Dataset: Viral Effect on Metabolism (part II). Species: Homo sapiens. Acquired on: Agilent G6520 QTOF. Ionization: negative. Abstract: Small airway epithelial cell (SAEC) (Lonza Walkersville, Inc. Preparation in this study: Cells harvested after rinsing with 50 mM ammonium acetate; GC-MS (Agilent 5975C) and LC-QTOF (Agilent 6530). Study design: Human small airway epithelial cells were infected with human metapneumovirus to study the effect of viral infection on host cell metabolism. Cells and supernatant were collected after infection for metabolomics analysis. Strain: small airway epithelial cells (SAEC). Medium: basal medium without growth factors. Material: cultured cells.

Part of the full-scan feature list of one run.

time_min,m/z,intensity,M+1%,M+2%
17.61,343.072,1.3e3,-,-
17.62,463.291,1.6e3,-,-
17.64,174.058,1.7e3,-,-
17.64,196.994,1.3e3,-,-
17.66,249.020,2.9e3,-,-
17.66,220.887,2.4e3,-,-
17.66,475.298,1.2e3,-,-
17.66,132.999,1.2e3,-,-
17.66,271.009,1.0e3,-,-
17.67,186.993,1.5e3,-,-
17.67,192.069,1.0e3,-,-
17.72,365.231,1.7e3,-,-
17.74,111.009,2.9e3,-,-
17.74,391.249,1.3e3,-,-
17.74,294.991,1.2e3,-,-
17.74,90.018,1.2e3,-,-
17.74,129.020,1.1e3,-,-
17.74,312.978,1.1e3,-,-
17.74,275.103,1.0e3,-,-
17.76,219.018,2.6e3,-,-
17.76,234.995,2.4e3,-,-
17.76,301.012,2.2e3,-,-
17.76,417.095,1.4e3,-,-
17.76,212.995,1.2e3,-,-
17.76,192.063,1.2e3,-,-
17.76,431.114,1.0e3,-,-
17.76,205.048,1.0e3,-,-
17.77,248.027,2.4e3,-,-
17.77,143.108,1.8e3,-,-
17.77,199.043,1.6e3,-,-
17.77,444.070,1.4e3,-,-
17.77,583.343,1.3e3,-,-
17.77,228.976,1.1e3,-,-
17.77,312.982,9.8e2,-,-
17.79,196.036,2.3e3,-,-
17.79,134.036,2.1e3,-,-
17.79,179.030,1.9e3,-,-
17.79,375.178,1.2e3,-,-
17.81,204.034,2.4e3,-,-
17.81,130.992,1.0e3,-,-
17.82,116.068,1.9e3,-,-
17.82,126.055,1.1e3,-,-
17.84,423.278,1.3e3,-,-
17.86,249.023,3.0e3,-,-
17.86,423.274,1.3e3,-,-
17.86,292.892,1.2e3,-,-
17.86,192.068,1.1e3,-,-
17.87,565.321,1.0e3,-,-
17.89,271.999,3.5e3,-,-
17.89,742.066,3.0e3,29,-
17.92,654.936,1.1e3,-,-
17.92,404.232,1.1e3,-,-
17.94,638.964,3.2e3,22,10
17.94,622.989,1.9e3,31,-
17.94,780.028,1.5e3,-,-
17.94,624.407,1.2e3,-,-
17.94,448.265,1.1e3,-,-
17.96,235.181,1.3e3,-,-
17.96,300.000,1.2e3,-,-
17.97,432.267,1.5e3,-,-
17.97,116.072,1.4e3,-,-
17.97,323.028,9.9e2,-,-
17.99,196.992,1.2e3,-,-
17.99,474.276,9.8e2,-,-
18.02,174.956,2.6e3,-,-
18.04,463.285,1.6e3,-,-
18.06,307.078,1.2e3,-,-
18.06,255.023,1.1e3,-,-
18.06,271.018,1.0e3,-,-
18.09,174.058,1.6e3,-,-
18.11,193.054,2.3e3,-,-
18.11,461.289,1.6e3,-,-
18.11,206.967,1.5e3,-,-
18.11,222.940,1.3e3,-,-
18.12,156.949,1.9e3,-,-
18.12,188.938,1.5e3,-,-
18.12,336.897,1.3e3,-,-
18.12,176.983,1.1e3,-,-
18.16,129.019,3.1e3,-,-
18.16,487.283,1.4e3,51,-
18.17,134.972,1.1e3,-,-
18.17,419.276,1.0e3,-,-
18.17,237.092,1.0e3,-,-
18.19,599.378,1.8e3,39,-
18.19,450.314,1.7e3,44,-
18.21,297.202,1.1e3,-,-
18.22,473.281,2.5e3,-,-
18.24,461.283,1.7e3,-,-
18.24,180.992,9.9e2,-,-
18.26,489.275,2.1e3,-,-
18.29,275.104,1.0e3,-,-
18.31,196.994,1.4e3,-,-
18.31,477.331,1.2e3,-,-
18.31,423.991,1.1e3,-,-
18.32,391.246,1.3e3,-,-
18.32,417.270,1.1e3,-,-
18.34,582.370,2.0e3,-,-
18.34,60.994,1.1e3,-,-
18.36,391.251,1.7e3,-,-
18.36,499.277,9.9e2,-,-
18.37,123.034,1.6e3,-,-
18.37,463.285,1.5e3,-,-
18.39,210.915,2.3e3,-,-
18.39,583.341,1.4e3,-,-
18.41,249.022,2.9e3,-,-
18.41,487.279,1.5e3,-,-
18.42,450.315,1.8e3,-,-
18.42,171.138,1.6e3,-,-
18.42,176.932,1.0e3,-,-
18.42,330.994,9.9e2,-,-
18.44,476.335,2.7e3,-,-
18.51,365.238,1.2e3,-,-
18.51,198.957,1.1e3,-,-
18.52,253.070,1.3e3,-,-
18.56,263.036,1.8e3,-,-
18.57,463.294,1.6e3,-,-
18.57,440.947,1.3e3,-,-
18.57,475.299,1.1e3,-,-
18.62,174.061,1.3e3,-,-
18.62,186.986,1.0e3,-,-
18.67,469.985,2.8e3,-,-
18.67,853.049,1.9e3,41,-
18.67,463.286,1.4e3,-,-
18.67,134.045,1.3e3,-,-
18.69,285.044,2.0e3,-,-
18.69,463.020,1.9e3,-,-
18.69,158.925,1.7e3,-,-
18.69,307.078,1.2e3,-,-
18.71,485.960,3.4e3,19,19
18.71,525.977,1.2e3,-,-
18.71,891.007,1.0e3,-,-
18.71,271.022,1.0e3,-,-
18.71,529.992,1.0e3,-,-
18.72,440.039,2.8e3,-,-
18.72,478.994,1.4e3,-,-
18.72,501.933,1.2e3,-,-
18.72,477.336,1.1e3,-,-
18.72,541.949,1.1e3,-,-
18.74,408.010,1.7e3,-,-
18.76,210.918,1.7e3,-,-
18.76,436.055,1.2e3,-,-
18.76,448.268,1.2e3,-,-
18.77,477.327,1.1e3,-,-
18.79,275.105,1.0e3,-,-
18.79,475.297,1.0e3,-,-
18.84,419.269,1.0e3,-,-
18.87,423.279,1.4e3,-,-
18.89,450.314,1.9e3,-,-
18.91,609.352,1.9e3,33,-
18.91,461.285,1.5e3,-,-
18.92,489.273,1.6e3,-,-
18.92,432.264,1.3e3,-,-
18.92,448.270,1.3e3,-,-
18.92,409.279,1.2e3,-,-
18.94,347.211,1.1e3,-,-
18.96,304.172,1.1e3,-,-
18.97,188.937,1.2e3,-,-
18.99,423.276,1.7e3,-,-
18.99,474.280,1.0e3,-,-
18.99,197.039,1.0e3,-,-
19.01,463.279,1.5e3,-,-
19.01,186.981,1.5e3,-,-
19.01,291.214,1.2e3,-,-
19.02,449.290,3.0e3,-,-
19.02,310.901,1.2e3,-,-
19.02,375.180,1.1e3,-,-
19.02,565.322,1.0e3,-,-
19.04,233.924,1.4e3,-,-
19.04,359.200,1.1e3,-,-
19.06,196.994,1.3e3,-,-
19.06,271.024,1.1e3,-,-
19.06,192.070,9.8e2,-,-
19.07,364.237,1.8e3,-,-
19.07,176.930,1.3e3,-,-
19.09,435.285,2.9e3,-,-
19.09,132.998,1.2e3,-,-
19.11,583.341,1.5e3,-,-
19.12,210.916,2.3e3,-,-
19.12,477.334,1.2e3,-,-
19.12,347.215,1.2e3,-,-
19.14,432.267,1.2e3,-,-
19.14,448.274,1.0e3,-,-
19.17,249.024,2.4e3,-,-
19.17,399.009,1.1e3,-,-
19.19,325.018,1.2e3,-,-
19.19,115.076,1.1e3,-,-
19.22,364.023,2.2e3,-,-
19.22,186.980,1.4e3,-,-
19.22,419.274,1.2e3,-,-
19.24,368.999,3.1e3,-,-
19.24,284.041,1.7e3,-,-
19.24,196.061,1.6e3,-,-
19.24,463.288,1.5e3,-,-
19.26,172.061,2.7e3,-,-
19.26,128.036,1.3e3,-,-
19.26,238.032,1.0e3,-,-
19.29,297.201,1.4e3,-,-
19.29,463.281,1.3e3,-,-
19.34,375.178,1.2e3,-,-
19.36,376.943,3.4e3,-,-
